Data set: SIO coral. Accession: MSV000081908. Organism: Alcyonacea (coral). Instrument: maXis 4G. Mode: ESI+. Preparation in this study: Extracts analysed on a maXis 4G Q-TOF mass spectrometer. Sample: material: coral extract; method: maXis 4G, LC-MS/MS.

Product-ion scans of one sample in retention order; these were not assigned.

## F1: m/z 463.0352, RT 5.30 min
m/z 125.029 (84) 134.097 (48) 140.052 (999) 141.054 (98) 142.047 (60) 157.080 (263) 183.058 (66) 217.094 (44) 251.129 (41) 299.152 (39) 330.151 (40) 379.173 (55) 389.081 (44) 407.050 (45) 411.045 (49) 425.061 (214) 426.059 (102) 427.060 (368) 428.062 (60) 428.716 (87) 429.055 (140) 460.213 (49) 460.244 (54) 460.718 (103) 461.037 (50) 461.211 (88) 461.257 (49) 463.032 (154)

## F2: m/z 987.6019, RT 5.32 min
m/z 133.081 (45) 288.157 (56) 311.163 (40) 500.075 (52) 501.304 (28) 533.177 (44) 536.373 (42) 537.229 (28) 558.253 (32) 558.314 (999) 559.263 (67) 559.316 (279) 560.312 (113) 561.317 (48) 574.277 (39) 656.158 (44)

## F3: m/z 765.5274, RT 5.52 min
m/z 134.097 (829) 135.100 (157) 136.103 (44) 270.185 (272) 271.190 (84) 272.189 (52) 298.089 (47) 298.180 (635) 299.183 (95) 324.234 (39) 335.212 (46) 338.240 (60) 359.217 (30) 402.769 (50) 425.210 (56) 425.278 (999) 426.278 (291) 427.288 (53) 451.318 (30) 468.350 (126) 469.350 (48) 568.103 (50) 636.411 (41) 747.515 (34) 748.472 (32)

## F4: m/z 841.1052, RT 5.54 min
m/z 169.072 (42) 169.103 (48) 181.040 (65) 254.977 (30) 263.122 (86) 264.121 (49) 285.104 (92) 326.219 (40) 377.184 (40) 395.073 (999) 396.072 (260) 397.069 (649) 398.073 (191) 399.063 (134) 400.058 (32) 411.056 (30) 430.990 (50) 431.047 (981) 431.230 (40) 432.052 (234) 433.046 (811) 434.048 (230) 435.046 (238) 436.039 (41) 558.323 (40) 711.302 (43) 803.480 (50)

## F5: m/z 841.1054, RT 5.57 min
m/z 140.042 (52) 181.099 (51) 263.120 (85) 264.119 (65) 285.099 (58) 286.112 (54) 388.199 (36) 394.999 (49) 395.071 (999) 396.075 (269) 397.022 (54) 397.068 (546) 398.070 (95) 399.067 (136) 428.225 (42) 431.048 (651) 432.051 (165) 433.044 (597) 434.045 (142) 434.256 (74) 435.038 (202) 436.051 (40) 436.284 (35) 503.314 (52) 609.324 (55) 803.469 (39) 839.452 (97)

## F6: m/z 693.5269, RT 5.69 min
m/z 100.109 (71) 121.099 (67) 139.113 (167) 210.164 (82) 216.168 (61) 224.167 (57) 224.198 (369) 252.196 (999) 253.200 (169) 254.202 (151) 340.195 (77) 355.222 (73) 365.278 (669) 366.284 (228) 448.248 (77) 605.465 (391) 606.465 (165) 607.468 (96)

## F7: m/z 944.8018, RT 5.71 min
m/z 183.996 (104) 221.974 (127) 255.947 (156) 315.008 (119) 350.992 (108) 352.981 (144) 386.968 (87) 388.970 (158) 392.949 (87) 408.947 (266) 410.941 (302) 411.944 (112) 412.940 (285) 414.947 (87) 415.943 (73) 444.920 (264) 446.920 (273) 448.918 (185) 449.921 (158) 480.900 (433) 481.899 (123) 482.895 (999) 483.898 (241) 484.891 (916) 485.894 (214) 486.893 (327) 488.888 (131) 502.905 (81)

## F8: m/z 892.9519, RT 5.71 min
m/z 140.052 (39) 156.101 (47) 244.133 (141) 258.147 (259) 259.141 (41) 263.120 (97) 321.061 (38) 332.193 (47) 358.210 (51) 371.215 (55) 395.070 (793) 396.074 (208) 397.067 (999) 398.066 (179) 399.069 (172) 400.081 (83) 430.978 (39) 431.047 (976) 431.130 (55) 432.050 (333) 433.043 (707) 434.045 (257) 435.045 (172) 435.233 (36) 436.042 (95) 437.039 (39) 458.938 (39) 472.198 (36)

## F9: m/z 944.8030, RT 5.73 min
m/z 183.999 (162) 257.947 (101) 315.010 (92) 317.005 (108) 350.988 (62) 374.963 (50) 388.963 (81) 408.949 (313) 410.942 (332) 411.948 (67) 412.939 (176) 414.935 (67) 444.919 (170) 446.921 (290) 447.923 (110) 448.916 (199) 450.900 (70) 451.026 (63) 480.899 (491) 481.905 (122) 482.895 (961) 483.896 (241) 484.894 (999) 485.897 (115) 486.888 (481) 487.896 (53) 500.903 (85) 502.921 (59)

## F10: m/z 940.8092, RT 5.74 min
m/z 150.974 (78) 153.999 (53) 183.998 (206) 219.973 (165) 252.993 (57) 255.952 (94) 257.940 (49) 315.012 (49) 350.978 (86) 372.954 (63) 386.977 (69) 390.951 (55) 408.944 (159) 409.947 (96) 410.944 (121) 412.945 (47) 444.919 (182) 446.923 (288) 448.915 (145) 466.187 (72) 480.897 (744) 481.896 (125) 482.897 (999) 483.900 (200) 484.895 (484) 485.888 (80) 486.901 (143) 497.139 (53)

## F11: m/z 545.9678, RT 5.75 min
m/z 86.002 (37) 112.021 (467) 113.024 (49) 116.027 (63) 122.975 (80) 143.064 (999) 144.067 (207) 145.057 (76) 152.002 (160) 153.006 (52) 153.999 (93) 170.931 (41) 172.951 (68) 187.979 (561) 188.984 (84) 189.977 (454) 190.979 (96) 191.975 (139) 366.713 (44) 373.912 (59) 375.918 (64) 402.925 (41) 403.909 (59) 405.912 (61) 485.588 (38) 492.935 (38) 543.972 (194) 545.966 (663)

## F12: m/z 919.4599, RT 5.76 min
m/z 468.217 (131) 549.213 (49) 677.968 (66) 776.865 (81) 790.003 (83) 790.994 (62) 853.469 (53) 916.465 (87) 917.473 (47) 919.464 (999)

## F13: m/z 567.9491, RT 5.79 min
m/z 90.861 (68) 111.097 (79) 112.021 (407) 151.999 (54) 153.071 (83) 165.036 (70) 248.027 (49) 251.041 (43) 251.081 (72) 283.962 (45) 289.048 (50) 291.192 (47) 308.059 (76) 436.042 (54) 438.040 (104) 494.002 (133) 495.995 (94) 497.005 (58) 521.219 (113) 529.973 (112) 530.974 (83) 531.973 (193) 532.972 (58) 533.955 (99) 565.951 (277) 566.381 (63) 567.949 (999)

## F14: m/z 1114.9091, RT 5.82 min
m/z 112.022 (78) 114.015 (50) 397.011 (66) 402.064 (46) 439.038 (48) 494.000 (130) 494.999 (61) 495.997 (356) 497.001 (66) 497.995 (117) 529.975 (193) 530.988 (59) 531.973 (363) 532.974 (112) 533.969 (276) 535.974 (67) 536.973 (69) 565.953 (344) 566.952 (133) 567.950 (999) 568.049 (50) 568.954 (282) 569.818 (48) 569.946 (870) 570.951 (211) 571.943 (305) 572.948 (137) 573.940 (54)

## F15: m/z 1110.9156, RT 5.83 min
m/z 308.063 (66) 390.235 (54) 395.008 (48) 400.061 (78) 436.040 (68) 438.042 (56) 493.998 (264) 495.004 (106) 495.995 (220) 497.008 (114) 497.988 (90) 529.923 (94) 529.976 (222) 530.988 (124) 531.978 (302) 533.971 (182) 534.966 (50) 558.312 (84) 560.336 (72) 565.885 (110) 565.950 (563) 566.956 (142) 567.887 (128) 567.949 (999) 568.955 (208) 569.945 (292) 570.949 (70) 571.945 (150)

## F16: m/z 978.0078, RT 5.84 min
m/z 395.074 (130) 397.071 (86) 398.065 (79) 431.047 (227) 432.048 (88) 433.041 (132) 434.058 (79) 435.034 (67) 493.998 (215) 495.001 (123) 495.998 (238) 496.990 (99) 497.992 (162) 498.984 (102) 499.987 (69) 529.980 (298) 531.976 (370) 532.960 (72) 533.973 (395) 565.952 (553) 566.948 (79) 567.951 (999) 568.951 (273) 569.947 (796) 570.953 (127) 571.947 (247) 572.938 (97) 729.674 (92)

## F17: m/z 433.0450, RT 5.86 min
m/z 140.053 (173) 141.058 (84) 263.117 (101) 263.148 (45) 285.103 (379) 286.102 (159) 287.097 (79) 289.121 (47) 321.081 (65) 359.104 (32) 360.054 (47) 395.071 (759) 396.038 (60) 396.072 (173) 397.068 (630) 398.068 (94) 399.069 (145) 431.047 (918) 433.045 (999)

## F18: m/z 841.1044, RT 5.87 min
m/z 263.121 (76) 285.102 (237) 286.105 (27) 395.072 (382) 396.073 (90) 397.068 (249) 398.071 (48) 399.064 (26) 431.048 (999) 432.051 (184) 433.045 (968) 434.047 (140) 435.042 (239) 436.043 (22)

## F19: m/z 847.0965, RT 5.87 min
m/z 140.052 (24) 263.121 (93) 285.102 (269) 286.103 (94) 287.098 (55) 323.079 (24) 395.071 (125) 396.072 (83) 397.067 (414) 398.070 (116) 399.063 (172) 400.066 (34) 431.047 (236) 432.049 (157) 433.045 (999) 434.047 (315) 435.042 (856) 436.044 (246) 437.039 (189) 438.043 (43)

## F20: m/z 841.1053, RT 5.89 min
m/z 263.120 (52) 285.102 (196) 286.105 (24) 395.071 (276) 396.073 (58) 397.069 (178) 398.071 (29) 399.065 (21) 431.048 (999) 432.050 (165) 433.045 (989) 434.047 (120) 435.042 (163) 436.045 (23)

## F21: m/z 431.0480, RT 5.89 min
m/z 140.052 (149) 141.055 (30) 161.072 (26) 183.066 (26) 184.110 (26) 263.121 (79) 285.102 (300) 286.107 (58) 321.081 (46) 395.005 (43) 395.071 (678) 396.074 (181) 397.067 (331) 398.072 (76) 428.275 (25) 429.318 (27) 431.047 (999)

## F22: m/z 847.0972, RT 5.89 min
m/z 140.052 (21) 263.121 (79) 285.102 (184) 286.104 (53) 287.099 (27) 395.071 (154) 396.075 (42) 397.068 (337) 398.070 (127) 399.066 (107) 400.069 (23) 431.048 (207) 432.051 (83) 433.045 (999) 434.047 (298) 435.042 (769) 436.045 (177) 437.039 (149) 438.039 (27)

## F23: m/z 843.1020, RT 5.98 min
m/z 124.077 (33) 140.052 (33) 263.121 (83) 285.101 (300) 286.104 (32) 321.079 (27) 395.071 (426) 396.072 (96) 397.068 (339) 398.070 (72) 399.069 (62) 430.991 (20) 431.047 (639) 432.050 (140) 433.045 (999) 434.047 (166) 435.041 (315) 436.044 (68) 437.039 (32)

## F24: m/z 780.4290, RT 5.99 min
m/z 121.065 (78) 244.115 (46) 367.222 (54) 375.188 (54) 376.223 (82) 427.288 (46) 429.809 (67) 433.037 (84) 558.278 (69) 752.439 (69) 780.430 (999)

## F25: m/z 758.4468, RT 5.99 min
m/z 134.101 (90) 135.080 (134) 142.080 (123) 169.100 (55) 233.118 (68) 244.133 (999) 245.134 (162) 262.142 (59) 292.124 (105) 323.150 (85) 365.231 (53) 464.256 (59) 495.272 (77) 515.314 (199) 516.315 (118) 755.499 (55) 758.448 (283)

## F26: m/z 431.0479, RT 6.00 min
m/z 98.004 (43) 124.075 (38) 125.030 (57) 126.033 (57) 127.022 (58) 140.052 (403) 141.056 (41) 155.082 (43) 157.083 (119) 159.073 (81) 183.059 (41) 263.121 (103) 264.124 (70) 285.099 (231) 286.113 (46) 321.076 (66) 395.071 (618) 396.073 (112) 397.065 (187) 398.074 (57) 429.054 (57) 429.190 (38) 431.048 (999)

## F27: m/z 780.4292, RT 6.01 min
m/z 235.099 (37) 344.254 (29) 364.352 (36) 390.237 (30) 398.690 (35) 514.128 (35) 751.164 (35) 752.436 (28) 780.429 (999)

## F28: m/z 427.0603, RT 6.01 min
m/z 99.015 (28) 100.019 (27) 112.022 (33) 124.077 (42) 125.029 (72) 134.972 (32) 140.053 (999) 141.055 (59) 142.049 (71) 155.021 (30) 157.079 (254) 158.086 (39) 159.076 (41) 169.038 (32) 183.058 (94) 185.001 (32) 185.996 (32) 235.090 (28) 237.106 (31) 257.949 (54) 259.946 (58) 288.989 (32) 389.079 (104) 389.287 (30) 391.082 (42) 395.074 (50) 425.064 (130) 427.058 (209)

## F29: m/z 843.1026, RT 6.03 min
m/z 140.052 (48) 263.120 (127) 285.102 (246) 286.106 (53) 287.105 (23) 321.085 (24) 395.071 (437) 396.074 (118) 397.068 (251) 398.070 (69) 399.066 (57) 431.048 (669) 432.050 (180) 433.045 (999) 434.046 (213) 435.042 (355) 436.039 (114) 437.035 (51)

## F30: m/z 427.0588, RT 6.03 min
m/z 98.006 (81) 112.024 (31) 124.019 (20) 125.029 (60) 140.053 (999) 141.055 (144) 142.048 (44) 157.079 (299) 158.080 (27) 159.077 (32) 166.065 (22) 183.059 (151) 253.095 (32) 259.945 (35) 268.991 (27) 389.082 (23) 391.078 (38) 395.068 (36) 425.059 (127) 427.057 (113)
